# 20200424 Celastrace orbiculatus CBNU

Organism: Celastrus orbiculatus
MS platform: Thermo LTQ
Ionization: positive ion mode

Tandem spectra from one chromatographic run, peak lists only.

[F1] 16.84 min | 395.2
145.2 1
157.0 9
159.0 2
173.0 3
175.1 47
191.2 1
193.0 6
215.0 16
217.0 14
233.2 33
235.2 63
251.2 4
257.1 2
275.2 35
293.2 100
335.2 46
353.0 17
377.3 3

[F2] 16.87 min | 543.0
157.1 4
160.9 2
173.0 4
175.0 13
189.0 3
193.1 2
199.1 6
206.1 10
207.0 2
215.0 14
217.1 17
233.1 10
235.1 8
257.2 3
259.1 4
275.2 8
277.1 5
293.2 14
335.2 27
352.4 2
353.2 2
395.3 100
440.5 2
465.2 35
482.6 6
483.3 23
500.1 4
525.2 72

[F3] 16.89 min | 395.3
147.2 2
157.0 6
173.1 2
175.0 28
191.1 2
193.2 10
215.0 12
217.0 8
233.2 24
235.1 57
275.2 30
293.1 100
295.0 2
317.1 4
335.2 39
353.0 6
377.4 1

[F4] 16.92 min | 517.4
175.1 2
189.1 1
215.2 6
217.1 1
233.2 6
275.1 1
335.2 24
337.3 4
349.2 8
377.2 2
395.2 13
397.2 6
457.2 7
499.2 100
517.6 2

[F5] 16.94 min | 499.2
145.1 2
157.1 10
171.1 1
173.1 5
174.5 1
175.1 6
182.0 3
187.2 2
189.0 2
197.1 16
215.1 100
233.3 8
253.1 3
257.2 14
259.1 5
275.2 2
279.2 10
295.1 14
299.2 2
317.4 4
319.3 3
335.2 23
337.2 55
355.3 13
377.2 5
397.2 43
439.3 20
457.1 6

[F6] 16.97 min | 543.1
157.1 4
171.1 8
173.0 1
185.0 1
187.1 4
197.1 4
215.1 24
217.1 2
233.2 11
257.1 4
275.0 9
293.2 7
335.2 100
377.1 3
395.1 22
483.3 2
525.3 3

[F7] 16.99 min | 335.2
129.0 3
133.1 2
142.2 1
143.0 5
155.0 1
156.9 76
159.0 1
171.1 68
173.0 4
185.1 11
187.1 8
189.1 1
197.0 14
201.0 10
205.0 1
215.1 100
217.1 5
233.1 31
245.2 2
257.1 12
275.1 34
293.0 41

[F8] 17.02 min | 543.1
157.0 5
171.1 8
173.1 2
185.2 2
187.1 3
189.0 1
197.1 5
199.2 2
203.1 1
215.1 20
217.2 4
233.1 8
235.3 1
245.1 1
257.1 6
259.0 1
275.0 6
277.2 1
293.1 5
316.9 2
335.2 100
377.1 3
394.5 1
395.1 19
465.4 2
482.9 2
525.0 4

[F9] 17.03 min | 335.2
130.9 2
143.0 6
145.0 2
157.0 74
171.1 62
173.1 5
175.0 2
185.1 10
187.1 8
189.0 2
197.2 11
201.1 7
215.1 100
217.0 2
233.2 38
245.2 3
257.2 13
275.1 33
293.2 39

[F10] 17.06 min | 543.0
157.0 21
159.1 10
161.0 18
171.1 12
175.1 11
187.1 6
189.0 12
199.1 32
203.1 17
206.0 64
207.1 10
215.2 24
217.1 80
218.1 15
233.0 13
235.2 13
257.2 9
259.1 37
275.1 6
277.2 28
293.1 10
295.2 17
335.2 100
337.3 19
395.1 27
440.4 18
482.4 22
483.3 11

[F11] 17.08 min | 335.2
119.1 3
129.1 2
155.0 4
157.1 80
159.2 2
171.0 52
172.9 4
185.1 5
187.0 15
189.1 2
195.0 2
197.3 7
213.1 5
215.0 100
233.2 42
245.3 2
257.1 17
275.1 60
293.2 46
317.3 19

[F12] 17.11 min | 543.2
171.0 6
173.0 6
203.2 6
206.0 10
213.1 11
215.2 26
217.2 13
231.2 8
233.1 9
245.2 5
255.1 6
273.1 8
275.1 7
277.1 13
293.2 10
317.2 6
335.2 100
337.2 27
361.2 16
377.3 5
395.1 36
421.2 16
441.2 9
455.1 14
465.3 6
483.3 10
501.2 6
525.1 17

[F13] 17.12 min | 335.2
104.9 8
119.0 6
128.9 1
131.1 2
142.0 4
157.1 76
159.0 3
171.1 61
173.0 5
185.1 16
187.1 21
189.1 7
195.4 2
197.1 12
201.1 3
205.2 2
213.1 50
215.1 100
217.2 5
233.1 41
245.2 2
257.2 9
267.0 2
275.1 48
293.1 44
307.2 3
317.2 60

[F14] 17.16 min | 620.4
213.1 4
231.1 10
249.2 2
255.1 3
273.2 4
277.2 2
291.0 5
309.2 8
319.3 2
333.2 4
335.2 11
337.2 10
351.2 2
361.1 7
379.3 13
393.0 3
395.1 7
413.2 5
421.2 15
441.3 6
455.0 24
481.1 13
483.1 3
501.2 100
542.6 10
543.3 88
602.9 4
603.6 3

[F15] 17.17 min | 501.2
184.9 1
203.2 1
213.1 4
231.1 64
249.1 27
273.1 1
291.2 47
295.3 2
309.2 9
319.2 2
335.1 1
337.3 4
353.2 1
379.2 100
395.2 1
413.3 13

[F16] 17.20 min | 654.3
213.1 4
231.2 8
273.1 4
275.0 2
277.0 2
291.2 2
309.2 11
317.2 2
333.2 3
335.2 7
337.2 9
351.1 3
353.2 4
393.2 2
394.6 2
395.3 7
397.0 1
413.3 24
454.6 5
455.2 43
457.2 1
475.2 5
515.2 32
517.1 3
535.2 100
577.2 87
636.2 3
637.0 6

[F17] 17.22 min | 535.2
203.0 1
213.1 2
231.2 27
249.1 8
291.1 17
295.2 3
309.3 10
335.3 2
353.4 2
371.2 3
395.3 3
413.2 100

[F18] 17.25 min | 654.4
203.1 1
213.1 2
231.1 7
255.1 2
273.1 4
275.0 2
277.2 2
291.2 3
309.1 9
317.3 2
333.2 3
335.3 7
337.1 6
351.1 2
353.1 3
377.1 1
393.2 1
395.2 8
411.2 2
413.2 24
454.6 4
455.2 33
475.2 3
515.1 28
517.1 2
535.2 96
577.2 100
637.0 10

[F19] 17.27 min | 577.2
173.0 13
185.0 11
195.1 7
203.1 13
213.1 42
215.0 10
231.1 34
245.1 8
249.2 14
255.1 19
273.1 42
275.2 4
277.2 40
289.3 8
291.1 7
295.0 11
317.2 30
333.2 9
335.2 61
337.2 71
353.2 29
377.3 5
395.3 82
413.3 10
455.2 100
475.3 21
517.2 16
535.2 21

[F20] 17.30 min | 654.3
213.1 2
231.0 3
255.1 1
273.1 3
277.1 1
291.2 1
309.2 5
317.3 1
333.1 1
335.2 4
337.2 4
351.2 1
353.1 2
395.2 5
411.1 2
413.2 9
455.2 22
475.3 1
514.6 1
515.3 12
517.2 2
535.2 44
577.3 100
636.4 1
637.0 7

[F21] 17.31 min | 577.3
173.1 11
185.0 11
195.1 14
203.1 12
213.1 46
215.1 10
231.1 50
245.1 12
249.3 11
255.2 7
273.2 48
275.2 14
277.2 36
291.2 18
295.2 12
317.2 13
335.3 71
337.2 46
353.2 38
377.3 9
395.2 85
413.3 36
455.2 100
457.0 9
459.3 7
475.2 9
517.3 55
535.2 35

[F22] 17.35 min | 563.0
205.3 8
215.1 14
216.3 7
233.1 14
234.9 11
251.4 9
279.2 9
293.1 17
335.3 21
336.2 18
337.1 28
338.4 11
394.3 41
395.3 39
396.2 26
397.2 51
415.1 36
438.5 8
439.3 28
440.3 24
463.3 8
485.3 18
503.4 43
527.3 9
528.4 12
530.7 7
545.0 100
545.7 21

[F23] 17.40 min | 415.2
175.0 7
187.2 2
191.1 1
205.1 2
215.2 8
233.1 17
251.2 3
279.2 2
293.2 6
295.2 1
337.2 2
355.2 25
397.2 100

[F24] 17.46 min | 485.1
141.0 3
142.0 5
147.0 2
157.0 39
159.1 57
161.0 12
165.0 4
175.1 7
177.0 3
189.0 5
199.1 54
203.1 14
217.2 100
259.0 72
271.3 4
277.0 55
291.2 9
315.3 3
319.0 10
329.3 3
335.4 3
337.1 42
347.3 6
359.3 49
392.9 3
407.1 3
466.6 5
467.2 12

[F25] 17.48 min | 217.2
84.9 5
108.6 2
121.1 17
135.1 4
145.0 2
147.0 15
157.0 18
159.0 50
161.0 100
173.2 16
175.1 93
189.2 14
199.2 49

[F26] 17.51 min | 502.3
157.0 5
159.0 22
161.0 2
189.1 1
199.1 14
203.0 2
217.1 24
259.2 32
277.0 34
319.0 3
336.4 10
337.1 88
425.2 2
466.9 5
484.3 28
485.0 100

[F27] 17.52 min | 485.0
157.2 2
159.1 13
165.1 7
175.0 3
176.9 1
191.3 3
199.1 4
208.9 3
217.0 5
220.9 4
235.0 5
247.5 6
253.1 10
259.0 8
271.1 1
277.2 2
291.2 27
315.1 3
335.1 6
359.3 100
397.5 2
441.6 1

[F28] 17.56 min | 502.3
157.1 6
159.1 21
161.1 1
199.1 16
203.1 2
217.1 26
259.1 34
277.0 37
318.9 4
337.0 100
359.3 3
425.3 1
467.0 4
484.2 24
485.0 98

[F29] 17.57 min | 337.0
143.0 3
157.1 10
159.0 42
175.1 2
189.0 4
199.1 35
203.0 9
217.1 72
235.2 16
259.1 43
277.1 100
294.7 4
295.3 46
319.3 2

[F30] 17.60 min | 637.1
213.2 23
231.2 26
273.2 9
277.1 9
291.2 29
295.2 14
307.3 13
335.2 21
337.2 15
353.2 21
377.2 7
393.2 11
395.1 21
397.1 13
399.2 17
412.6 6
413.2 41
437.2 7
455.2 38
457.3 18
515.2 50
516.5 20
517.3 52
535.2 27
558.3 8
559.3 43
577.2 100
619.3 50

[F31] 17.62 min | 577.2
185.0 5
191.2 4
213.2 23
231.2 5
255.2 12
273.1 17
277.2 15
291.0 9
295.0 13
317.2 5
333.2 28
335.2 42
337.3 7
353.3 9
376.7 4
377.4 10
395.2 16
399.1 14
412.6 3
413.3 98
417.3 4
455.3 100
457.4 5
459.5 3
475.0 9
516.8 7
517.4 64
535.2 94

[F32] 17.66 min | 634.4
213.1 4
231.1 8
249.1 2
255.0 2
273.2 5
277.1 2
291.0 4
297.2 2
309.3 7
333.2 3
335.2 8
337.2 11
351.1 3
353.2 2
375.2 8
393.3 19
395.2 6
397.0 2
411.2 2
413.3 8
435.2 20
437.1 2
455.1 28
495.2 12
497.2 3
515.2 100
557.1 87
617.5 7

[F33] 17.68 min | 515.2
191.1 2
203.2 2
213.2 3
231.1 55
249.2 20
291.2 34
295.2 2
309.2 11
335.3 2
351.2 5
353.3 2
375.3 3
393.2 100
395.4 1
413.3 19

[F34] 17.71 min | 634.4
203.0 2
213.1 4
231.1 6
255.1 2
273.2 4
277.2 2
291.2 4
297.3 3
309.2 8
317.3 3
333.2 4
335.2 7
337.2 9
351.1 2
353.3 2
375.2 7
393.2 16
395.1 5
397.1 2
413.3 5
435.2 17
455.0 26
495.2 10
497.2 3
515.3 100
557.2 74
616.9 3
617.5 10

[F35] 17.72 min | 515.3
180.8 1
189.2 1
191.2 2
203.2 3
209.1 2
213.1 1
231.1 56
249.2 25
291.2 43
295.2 3
309.2 8
333.3 2
335.3 2
351.2 4
353.2 4
375.3 4
393.2 100
412.6 1
413.3 15
455.4 1

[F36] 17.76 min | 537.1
173.0 1
175.0 10
187.2 2
189.1 2
191.1 2
215.2 6
233.2 26
293.1 1
337.2 3
355.2 100
397.2 2
415.2 58

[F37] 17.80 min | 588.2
215.1 1
363.2 30
405.0 2
423.0 28
493.3 6
511.3 14
552.7 12
553.3 41
570.5 24
571.1 100

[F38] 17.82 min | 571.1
197.0 4
215.3 3
233.4 3
275.1 7
285.1 6
363.2 51
405.0 10
422.1 2
423.3 7
459.5 4
465.3 5
493.3 13
511.4 8
553.2 100

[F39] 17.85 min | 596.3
175.1 8
197.1 2
215.2 12
217.1 8
233.0 2
235.1 2
257.2 3
275.1 6
276.9 5
279.1 2
293.2 1
335.1 5
337.3 2
355.2 3
379.0 4
397.2 7
399.0 6
439.2 2
457.2 100
459.2 3
477.1 3
519.2 35
561.3 3
578.8 2
579.4 1

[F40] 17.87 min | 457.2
142.0 4
145.0 3
147.0 2
157.0 11
173.0 6
175.1 41
187.1 5
191.2 3
193.2 15
197.2 1
205.0 2
215.1 45
217.1 10
233.2 67
235.1 60
251.2 1
257.3 12
275.2 74
279.2 4
293.2 46
335.2 23
337.3 5
339.2 3
355.1 100
379.3 6
397.3 74
415.1 8
439.3 18

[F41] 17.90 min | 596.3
171.0 1
175.1 5
197.1 3
215.2 13
217.1 7
233.1 4
235.0 2
257.1 3
275.1 6
276.8 4
279.1 2
293.2 2
335.1 19
337.3 3
339.2 1
355.2 8
379.2 2
397.2 15
399.0 5
439.2 3
457.2 100
459.1 2
477.1 6
519.2 31
561.2 5
579.0 6

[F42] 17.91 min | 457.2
143.0 5
146.9 2
155.9 4
157.0 15
159.1 3
171.1 36
173.1 6
175.1 18
185.2 2
187.1 7
197.1 7
201.1 5
205.2 5
215.1 60
217.1 6
233.2 55
235.1 32
245.0 2
256.6 3
257.2 10
275.2 48
293.2 43
335.2 53
337.2 16
355.3 68
379.3 2
397.3 100
439.2 6

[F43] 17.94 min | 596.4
171.1 4
175.1 1
187.1 1
197.1 3
201.0 1
215.1 17
217.0 2
233.1 10
257.0 4
275.0 4
277.0 1
293.2 4
317.0 1
335.1 40
337.2 3
355.2 17
379.1 2
397.2 34
399.1 2
439.2 7
457.1 100
459.2 2
476.6 2
477.2 4
519.2 53
561.1 2
579.0 11

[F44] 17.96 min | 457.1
137.0 2
141.0 2
141.9 4
143.0 7
156.0 3
157.1 12
171.1 42
173.1 6
175.1 9
184.7 2
187.1 4
189.1 1
197.2 3
201.1 2
215.1 63
217.1 3
233.1 34
235.2 4
257.1 2
275.2 25
293.2 16
317.3 1
335.1 39
337.2 19
355.2 21
379.5 3
397.2 100
439.5 3

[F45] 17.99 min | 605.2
215.2 5
257.1 1
275.1 3
319.2 5
335.3 2
397.2 79
405.2 2
439.2 3
457.2 12
465.2 1
485.1 2
527.2 17
544.6 1
545.3 4
587.1 100
588.4 1

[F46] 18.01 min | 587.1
173.0 9
187.1 2
197.1 3
215.2 33
257.2 14
275.2 9
277.1 6
305.3 8
317.2 2
319.2 50
327.2 3
335.3 6
337.2 3
345.3 6
359.1 3
363.2 4
378.7 3
379.4 2
387.2 1
397.3 87
405.3 8
423.2 3
439.2 21
447.3 8
465.4 15
467.3 2
485.4 2
527.3 100

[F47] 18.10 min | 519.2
152.8 2
157.0 5
171.0 1
173.1 10
175.0 14
182.1 3
187.1 5
189.2 3
191.2 2
197.1 15
215.2 100
217.1 2
233.2 9
253.1 5
257.1 11
275.1 3
279.2 27
295.1 18
319.1 6
337.1 59
355.2 65
397.1 56
459.2 30
476.3 2
477.1 20

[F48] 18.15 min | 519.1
157.1 8
167.1 1
169.0 1
171.0 2
173.0 8
175.1 10
182.2 3
187.1 7
189.1 2
197.1 15
215.2 100
217.1 1
233.2 12
253.2 5
257.1 11
275.0 3
279.1 20
293.3 1
295.2 14
319.2 8
337.2 68
355.2 73
379.4 1
397.2 54
459.3 31
477.0 21

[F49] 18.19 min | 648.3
213.1 5
231.1 11
249.2 2
255.2 3
273.2 4
277.2 2
291.1 5
309.2 9
333.2 5
335.2 9
337.1 12
353.3 3
389.3 8
395.2 7
407.2 20
411.2 3
413.2 7
449.1 20
455.1 26
469.2 5
509.1 13
511.3 2
515.2 3
519.1 2
529.2 100
570.7 11
571.3 78
630.9 4

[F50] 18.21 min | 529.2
185.2 2
189.2 1
191.1 1
213.2 2
221.1 2
231.1 72
249.2 28
291.1 60
295.2 1
309.2 16
335.3 2
347.2 3
353.3 5
365.3 5
371.3 2
395.0 2
407.3 100
413.3 17

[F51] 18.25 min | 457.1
140.9 2
142.0 3
157.0 14
171.0 2
173.0 5
175.1 7
187.1 3
189.0 3
191.1 2
197.1 13
205.2 1
215.1 100
217.0 5
233.1 13
253.1 2
257.2 13
275.1 4
279.2 15
293.2 31
295.1 17
319.2 3
335.0 5
337.2 56
355.2 7
397.2 57
415.1 2
